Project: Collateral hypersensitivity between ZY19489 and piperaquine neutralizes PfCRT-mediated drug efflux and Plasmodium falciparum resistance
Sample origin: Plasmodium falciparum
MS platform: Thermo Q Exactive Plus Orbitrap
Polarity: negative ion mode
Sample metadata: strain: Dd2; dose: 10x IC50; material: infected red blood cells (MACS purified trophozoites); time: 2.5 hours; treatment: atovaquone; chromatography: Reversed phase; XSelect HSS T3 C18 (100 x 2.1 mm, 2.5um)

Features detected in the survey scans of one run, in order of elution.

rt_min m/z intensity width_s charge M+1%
15.79 350.180 1.0e5 7 - -
15.79 306.192 7.0e4 13 1 17
15.83 400.945 6.6e5 5 1 7
15.84 771.949 5.1e5 7 1 16
15.85 744.085 1.9e5 5 1 25
15.85 547.733 1.5e5 7 2 64
15.85 703.935 1.3e5 11 - -
15.85 784.151 1.1e5 5 1 34
15.85 314.234 8.8e4 8 1 20
15.86 357.276 9.9e4 13 1 22
15.87 528.974 1.5e5 9 1 31
15.87 525.463 9.2e4 6 2 42
15.88 524.961 4.0e5 6 1 10
15.89 603.957 5.4e5 7 1 15
15.89 621.930 9.5e4 7 - -
15.89 426.023 7.4e4 6 - -
15.89 513.973 7.0e4 9 1 14
15.90 778.460 1.6e5 5 1 15
15.90 646.882 1.1e5 6 - -
15.90 532.443 7.3e4 8 - -
15.90 418.245 7.2e4 6 1 21
15.92 620.427 1.9e5 6 1 12
15.92 506.071 1.4e5 3 - -
15.93 506.017 8.8e4 8 - -
15.94 734.865 3.5e5 9 1 15
15.94 506.011 2.3e5 6 - -
15.94 300.255 1.9e5 10 1 18
15.94 366.929 1.2e5 7 1 9
15.94 411.396 1.0e5 9 1 27
15.95 293.140 1.0e5 7 1 17
15.96 313.130 1.8e5 7 1 15
15.97 373.151 1.9e5 7 1 18
16.04 392.264 2.2e5 7 1 16
16.04 287.243 1.7e5 8 1 7
16.04 391.268 9.5e4 8 1 16
16.05 266.104 7.3e4 6 1 15
16.07 415.355 2.5e5 17 1 25
16.09 343.261 8.5e4 15 1 20
16.10 361.272 4.1e5 11 1 20
16.10 347.256 1.2e5 10 1 17
16.14 256.229 2.8e5 9 1 18
16.16 428.132 1.0e5 9 2 39
16.24 333.112 9.9e4 6 1 21
16.25 343.141 2.7e5 7 1 18
16.25 411.146 7.7e4 7 1 10
16.29 272.115 2.8e5 7 1 13
16.29 652.212 1.6e5 7 1 31
16.34 260.187 9.6e4 22 1 16
16.37 371.060 5.5e5 6 1 21
16.37 340.261 7.5e4 8 1 20
16.38 270.208 2.4e5 9 1 16
16.39 399.324 2.4e5 14 1 24
16.39 356.209 1.5e5 10 1 20
16.39 385.308 1.4e5 10 1 24
16.39 300.219 1.1e5 13 - -
16.43 270.135 1.6e5 8 1 14
16.43 254.213 1.2e5 9 1 18
16.44 268.229 1.1e5 9 - -
16.46 378.229 8.3e4 5 1 25
16.47 262.038 3.9e5 17 - -
16.47 263.035 2.4e5 17 - -
16.47 261.042 2.4e5 17 - -
16.47 293.080 2.0e5 5 1 17
16.47 364.214 1.9e5 6 1 21
16.47 306.046 8.8e4 18 - -
16.47 382.224 8.4e4 6 1 22
16.47 260.046 7.9e4 16 - -
16.47 305.049 7.0e4 18 - -
16.48 298.239 1.2e5 10 1 21
16.49 256.120 7.9e4 32 1 12
16.52 292.139 7.2e4 7 - -
16.53 397.308 1.6e5 9 1 25
16.53 284.224 1.1e5 15 1 17
16.55 316.141 1.3e5 10 1 14
16.56 273.182 7.7e4 9 1 16
16.59 250.182 1.0e5 8 1 16
16.60 415.319 9.7e4 13 1 23
16.60 285.255 9.5e4 14 1 17
16.61 594.006 1.0e5 7 1 14
16.63 358.224 1.2e5 16 1 19
16.63 515.407 7.2e4 8 1 30
16.64 388.271 1.9e5 10 1 24
16.64 333.193 1.0e5 9 1 18
16.64 317.120 9.3e4 9 1 9
16.64 432.261 9.3e4 7 1 23
16.65 341.195 9.9e4 5 1 20
16.65 357.049 9.6e4 7 1 10
16.67 273.114 5.0e5 8 1 8
16.67 272.117 3.5e5 8 1 9
16.67 327.199 3.0e5 5 1 17
16.67 264.131 2.1e5 10 1 9
16.67 316.124 9.6e4 9 - -
16.67 271.121 8.6e4 8 - -
16.68 265.128 4.6e5 10 1 9
16.68 287.129 8.6e4 9 1 11
16.69 517.423 1.8e5 7 1 27
16.70 446.350 8.0e4 7 1 25
16.71 535.085 3.2e5 7 2 40
16.72 296.187 2.7e5 8 1 17
16.74 392.265 1.4e5 11 1 14
16.75 261.135 1.4e5 7 1 14
16.79 256.156 1.7e5 8 1 14
16.80 360.182 1.9e5 9 1 11
16.80 359.186 1.4e5 9 1 13
16.80 300.218 1.1e5 11 1 16
16.80 272.168 8.6e4 11 1 20
16.80 292.177 7.3e4 10 1 15
16.81 282.148 2.4e5 9 1 14
16.82 387.287 8.3e4 10 1 26
16.84 300.182 8.2e4 14 1 15
16.86 287.198 3.6e5 15 1 16
16.91 268.229 1.8e5 20 - -
16.93 393.290 7.1e4 22 1 20
16.94 357.313 5.0e5 25 1 23
16.95 259.167 3.2e5 7 - -
16.98 808.121 1.2e5 7 1 28
16.99 359.126 1.6e5 7 1 20
17.00 328.250 7.0e4 10 1 21
17.02 279.107 7.1e4 7 - -
17.08 413.339 1.2e5 12 1 24
17.10 317.158 3.8e5 9 1 3
17.10 294.133 1.5e5 8 1 14
17.10 459.309 8.2e4 8 1 22
17.12 634.322 5.3e5 9 1 32
17.16 326.198 1.8e5 12 1 20
17.17 302.198 3.2e5 16 1 16
17.19 285.255 2.0e5 14 - -
17.21 355.261 4.0e5 9 1 22
17.21 345.276 1.7e5 16 1 21
17.27 258.135 1.5e5 11 1 14
17.28 254.140 4.1e5 7 1 14
17.29 268.119 2.4e5 7 1 14
17.29 401.339 9.4e4 19 - -
17.31 392.264 1.8e5 8 1 15
17.31 391.268 8.4e4 8 1 18
17.33 404.287 9.0e4 10 - -
17.33 628.650 7.2e4 9 2 94
17.34 405.283 7.1e5 9 - -
17.35 382.258 7.9e4 8 1 20
17.35 434.272 7.6e4 9 1 17
17.36 268.192 1.2e5 9 1 16
17.37 459.381 9.3e4 6 1 28
17.38 503.388 8.1e4 8 1 29
17.38 250.182 7.9e4 8 1 17
17.38 300.248 7.1e4 8 - -
17.39 317.245 2.6e5 6 1 19
17.40 303.193 9.4e4 11 1 15
17.41 324.255 2.5e5 8 1 21
17.41 529.423 1.6e5 7 1 31
17.41 333.151 7.2e4 10 - -
17.43 342.229 3.3e5 9 1 23
17.43 264.138 2.1e5 8 - -
17.43 403.282 1.4e5 5 - -
17.43 388.271 8.4e4 9 1 23
17.43 266.135 7.6e4 8 1 14
17.45 274.166 6.5e5 9 1 16
17.46 310.239 6.4e5 7 1 19
17.46 282.208 1.9e5 13 1 17
17.46 429.371 1.2e5 13 1 28
17.46 362.178 8.5e4 8 1 11
17.47 499.413 1.8e5 7 1 27
17.49 352.248 7.0e4 13 1 23
17.50 332.262 2.2e5 13 1 18
17.50 376.269 1.8e5 12 1 17
17.50 375.273 9.6e4 12 1 15
17.51 351.266 1.2e5 10 1 22
17.52 261.135 1.8e5 8 1 15
17.53 284.224 7.1e5 8 1 17
17.56 892.408 2.8e5 6 1 45
17.56 350.921 2.1e5 88 - -
17.56 445.700 1.5e5 7 2 46
17.57 256.120 2.7e5 7 1 13
17.58 252.125 1.5e5 7 1 15
17.58 483.418 8.7e4 6 1 36
17.60 316.141 1.2e5 6 1 15
17.61 357.240 1.1e5 10 1 22
17.61 254.104 7.8e4 6 - -
17.62 278.177 3.9e5 15 - -
17.64 271.240 1.8e5 10 1 16
17.64 334.186 1.4e5 7 1 12
17.67 270.135 4.0e5 13 1 14
17.67 331.261 1.0e5 10 - -
17.68 258.135 4.4e5 8 1 12
17.68 339.302 2.5e5 8 1 20
17.68 397.308 2.1e5 15 1 23
17.68 375.279 2.0e5 7 1 21
17.68 258.171 1.6e5 14 - -
17.69 385.308 2.7e5 8 1 23
17.69 274.130 1.2e5 7 1 12
17.70 332.209 1.2e5 7 1 17
17.70 264.034 8.3e4 64 - -
17.72 359.256 2.1e5 12 1 21
17.73 288.146 2.7e5 6 1 14
17.73 277.193 9.2e4 8 1 19
17.73 286.203 7.2e4 10 1 17
17.74 250.182 3.6e5 7 1 16
17.74 379.298 1.1e5 6 1 22
17.74 289.128 1.1e5 5 - -
17.74 321.183 1.0e5 6 1 19
17.74 255.172 7.7e4 18 - -
